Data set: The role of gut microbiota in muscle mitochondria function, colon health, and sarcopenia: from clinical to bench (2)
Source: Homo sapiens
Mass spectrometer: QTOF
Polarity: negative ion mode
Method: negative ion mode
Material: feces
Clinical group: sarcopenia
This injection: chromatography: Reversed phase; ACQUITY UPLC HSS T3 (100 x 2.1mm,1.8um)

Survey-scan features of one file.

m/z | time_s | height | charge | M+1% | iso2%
771.397 | 459 | 2.7e2 | - | - | -
241.793 | 460 | 8.1e2 | - | - | -
537.229 | 460 | 4.2e2 | - | - | -
279.766 | 460 | 4.0e2 | - | - | -
471.272 | 460 | 8.8e2 | 1 | 43 | -
547.256 | 460 | 3.9e2 | - | - | -
511.322 | 461 | 3.2e2 | - | - | -
673.502 | 462 | 7.8e2 | - | - | -
283.227 | 463 | 8.4e2 | - | - | -
410.088 | 463 | 4.6e2 | - | - | -
449.172 | 463 | 1.2e3 | - | - | -
408.092 | 463 | 6.3e2 | - | - | -
363.217 | 463 | 4.3e2 | - | - | -
270.974 | 463 | 3.6e2 | - | - | -
499.915 | 463 | 2.8e2 | - | - | -
427.264 | 464 | 7.9e2 | - | - | -
293.174 | 464 | 3.9e2 | - | - | -
171.104 | 464 | 3.0e2 | - | - | -
768.860 | 464 | 2.8e2 | - | - | -
437.341 | 465 | 1.3e3 | - | - | -
430.243 | 465 | 1.0e3 | - | - | -
499.330 | 465 | 8.2e2 | 1 | 48 | -
403.225 | 465 | 4.7e2 | - | - | -
494.295 | 465 | 3.2e2 | - | - | -
173.013 | 465 | 2.7e2 | - | - | -
145.865 | 465 | 5.0e2 | - | - | -
215.165 | 465 | 3.2e2 | - | - | -
193.816 | 465 | 2.7e2 | - | - | -
650.863 | 465 | 2.6e2 | - | - | -
450.261 | 466 | 3.4e2 | - | - | -
282.251 | 466 | 3.2e2 | - | - | -
494.361 | 467 | 7.9e2 | - | - | -
194.928 | 467 | 4.5e2 | - | - | -
447.310 | 467 | 1.3e3 | 1 | 26 | -
493.355 | 467 | 1.1e3 | - | - | -
423.229 | 467 | 9.3e2 | - | - | -
474.267 | 467 | 5.4e2 | - | - | -
483.286 | 467 | 4.2e2 | - | - | -
469.256 | 467 | 3.8e2 | - | - | -
169.123 | 467 | 3.0e2 | - | - | -
230.184 | 468 | 6.1e2 | - | - | -
279.767 | 468 | 3.6e2 | - | - | -
467.279 | 468 | 2.7e2 | - | - | -
101.002 | 468 | 4.6e2 | - | - | -
277.769 | 469 | 3.5e2 | - | - | -
197.962 | 469 | 3.4e2 | - | - | -
349.214 | 470 | 4.2e2 | - | - | -
983.989 | 470 | 3.9e2 | - | - | -
160.936 | 470 | 3.7e2 | - | - | -
102.924 | 470 | 3.5e2 | - | - | -
408.251 | 471 | 7.1e2 | - | - | -
497.293 | 471 | 3.7e2 | - | - | -
529.866 | 471 | 3.1e2 | - | - | -
241.216 | 471 | 2.9e2 | - | - | -
418.279 | 472 | 6.8e2 | - | - | -
355.285 | 472 | 4.2e2 | - | - | -
119.947 | 472 | 4.1e2 | - | - | -
387.230 | 472 | 3.9e2 | - | - | -
425.246 | 472 | 1.1e3 | - | - | -
452.264 | 472 | 6.4e2 | - | - | -
415.305 | 473 | 7.5e2 | - | - | -
198.907 | 473 | 5.1e2 | - | - | -
393.258 | 473 | 2.8e2 | - | - | -
634.888 | 474 | 3.4e2 | - | - | -
143.991 | 475 | 3.9e2 | - | - | -
191.858 | 475 | 3.1e2 | - | - | -
471.292 | 476 | 3.2e2 | - | - | -
176.837 | 476 | 3.3e2 | - | - | -
650.865 | 476 | 2.8e2 | - | - | -
474.268 | 477 | 8.0e2 | - | - | -
520.264 | 478 | 4.6e2 | - | - | -
240.924 | 478 | 3.6e2 | - | - | -
427.210 | 478 | 2.6e2 | - | - | -
523.238 | 479 | 1.1e3 | - | - | -
877.529 | 479 | 7.3e2 | - | - | -
538.186 | 479 | 1.3e3 | 1 | 41 | -
519.367 | 479 | 8.6e2 | - | - | -
495.324 | 479 | 7.0e2 | - | - | -
536.228 | 479 | 3.6e2 | - | - | -
496.219 | 480 | 4.8e2 | - | - | -
447.251 | 480 | 4.6e2 | - | - | -
132.900 | 480 | 3.1e2 | - | - | -
451.305 | 481 | 7.8e2 | - | - | -
471.297 | 481 | 3.9e2 | - | - | -
523.362 | 481 | 3.6e2 | - | - | -
160.936 | 481 | 3.1e2 | - | - | -
201.904 | 481 | 3.0e2 | - | - | -
465.302 | 481 | 2.5e2 | - | - | -
391.283 | 481 | 8.5e2 | - | - | -
427.261 | 481 | 3.0e2 | - | - | -
173.013 | 482 | 3.6e2 | - | - | -
234.975 | 483 | 2.6e2 | - | - | -
481.352 | 484 | 7.9e2 | - | - | -
263.164 | 484 | 6.8e2 | - | - | -
194.927 | 484 | 3.5e2 | - | - | -
457.308 | 484 | 3.5e2 | - | - | -
101.925 | 484 | 2.9e2 | - | - | -
770.861 | 484 | 2.6e2 | - | - | -
537.323 | 485 | 1.0e3 | 1 | 34 | -
373.139 | 485 | 3.3e2 | - | - | -
145.865 | 486 | 8.6e2 | - | - | -
143.868 | 486 | 8.2e2 | - | - | -
247.892 | 486 | 7.9e2 | - | - | -
178.834 | 486 | 7.0e2 | - | - | -
176.837 | 486 | 6.7e2 | - | - | -
189.861 | 486 | 6.6e2 | - | - | -
240.924 | 486 | 6.3e2 | - | - | -
191.858 | 486 | 5.7e2 | - | - | -
224.826 | 486 | 5.5e2 | - | - | -
222.829 | 486 | 5.0e2 | - | - | -
220.872 | 486 | 4.9e2 | - | - | -
499.308 | 486 | 4.6e2 | - | - | -
293.248 | 486 | 3.2e2 | - | - | -
147.861 | 486 | 3.2e2 | - | - | -
279.767 | 486 | 2.9e2 | - | - | -
199.902 | 486 | 1.2e3 | - | - | -
277.770 | 486 | 3.3e2 | - | - | -
201.902 | 486 | 3.1e2 | - | - | -
172.884 | 487 | 1.1e3 | - | - | -
246.894 | 487 | 3.4e2 | - | - | -
141.868 | 487 | 2.9e2 | - | - | -
294.896 | 487 | 5.2e2 | - | - | -
132.900 | 487 | 3.1e2 | - | - | -
378.249 | 488 | 6.6e2 | - | - | -
520.264 | 488 | 6.2e2 | - | - | -
351.229 | 489 | 6.3e2 | - | - | -
536.229 | 489 | 6.0e2 | - | - | -
375.217 | 489 | 7.5e2 | - | - | -
899.510 | 489 | 7.1e2 | - | - | -
496.219 | 489 | 6.7e2 | - | - | -
602.198 | 489 | 3.7e2 | - | - | -
501.256 | 489 | 3.4e2 | - | - | -
196.038 | 489 | 3.0e2 | - | - | -
650.865 | 490 | 3.0e2 | - | - | -
241.181 | 490 | 7.8e2 | - | - | -
474.269 | 491 | 7.4e2 | - | - | -
523.307 | 491 | 4.4e2 | - | - | -
194.989 | 491 | 2.7e2 | - | - | -
138.019 | 491 | 2.5e2 | - | - | -
183.175 | 492 | 5.8e2 | - | - | -
450.259 | 492 | 6.2e2 | - | - | -
199.170 | 492 | 3.7e2 | - | - | -
259.816 | 492 | 2.3e2 | - | - | -
160.936 | 493 | 4.1e2 | - | - | -
255.196 | 493 | 2.9e2 | - | - | -
143.991 | 493 | 2.9e2 | - | - | -
198.907 | 494 | 4.8e2 | - | - | -
201.905 | 494 | 3.5e2 | - | - | -
499.916 | 494 | 3.7e2 | - | - | -
194.927 | 494 | 3.5e2 | - | - | -
257.211 | 494 | 3.1e2 | - | - | -
434.267 | 495 | 6.0e2 | - | - | -
285.206 | 495 | 5.0e2 | - | - | -
490.264 | 495 | 1.1e3 | - | - | -
473.287 | 495 | 7.0e2 | - | - | -
487.274 | 495 | 3.6e2 | - | - | -
389.245 | 496 | 3.7e2 | - | - | -
279.767 | 496 | 2.6e2 | - | - | -
576.188 | 496 | 1.0e3 | - | - | -
531.200 | 496 | 7.5e2 | - | - | -
511.233 | 496 | 4.6e2 | - | - | -
277.770 | 496 | 4.3e2 | - | - | -
884.516 | 496 | 4.2e2 | - | - | -
552.124 | 497 | 1.0e3 | - | - | -
516.148 | 497 | 5.1e2 | - | - | -
555.222 | 497 | 3.0e2 | - | - | -
554.123 | 497 | 1.0e3 | 1 | 32 | -
575.189 | 497 | 4.3e2 | - | - | -
216.854 | 497 | 3.9e2 | - | - | -
518.147 | 497 | 3.5e2 | - | - | -
220.872 | 497 | 3.2e2 | - | - | -
573.194 | 498 | 1.0e3 | - | - | -
143.868 | 498 | 5.5e2 | - | - | -
191.858 | 498 | 4.0e2 | - | - | -
189.861 | 498 | 3.3e2 | - | - | -
507.310 | 498 | 3.2e2 | - | - | -
493.293 | 498 | 1.1e3 | - | - | -
422.267 | 498 | 9.5e2 | - | - | -
145.865 | 498 | 4.0e2 | - | - | -
553.128 | 498 | 3.8e2 | - | - | -
101.925 | 499 | 3.5e2 | - | - | -
850.608 | 499 | 7.2e2 | 1 | 84 | -
490.197 | 500 | 8.2e2 | - | - | -
137.892 | 500 | 7.4e2 | - | - | -
535.267 | 500 | 5.7e2 | - | - | -
895.659 | 501 | 1.3e3 | 1 | 79 | -
534.266 | 501 | 9.8e2 | - | - | -
534.302 | 501 | 8.9e2 | 1 | 49 | -
599.173 | 501 | 4.6e2 | - | - | -
779.544 | 501 | 4.3e2 | - | - | -
464.276 | 501 | 4.2e2 | - | - | -
768.860 | 501 | 3.6e2 | - | - | -
523.363 | 501 | 3.5e2 | - | - | -
171.139 | 501 | 1.3e3 | - | - | -
435.330 | 501 | 1.2e3 | - | - | -
132.900 | 501 | 1.1e3 | - | - | -
351.230 | 501 | 1.1e3 | - | - | -
494.295 | 501 | 7.1e2 | - | - | -
597.177 | 501 | 5.0e2 | - | - | -
495.301 | 501 | 4.7e2 | - | - | -
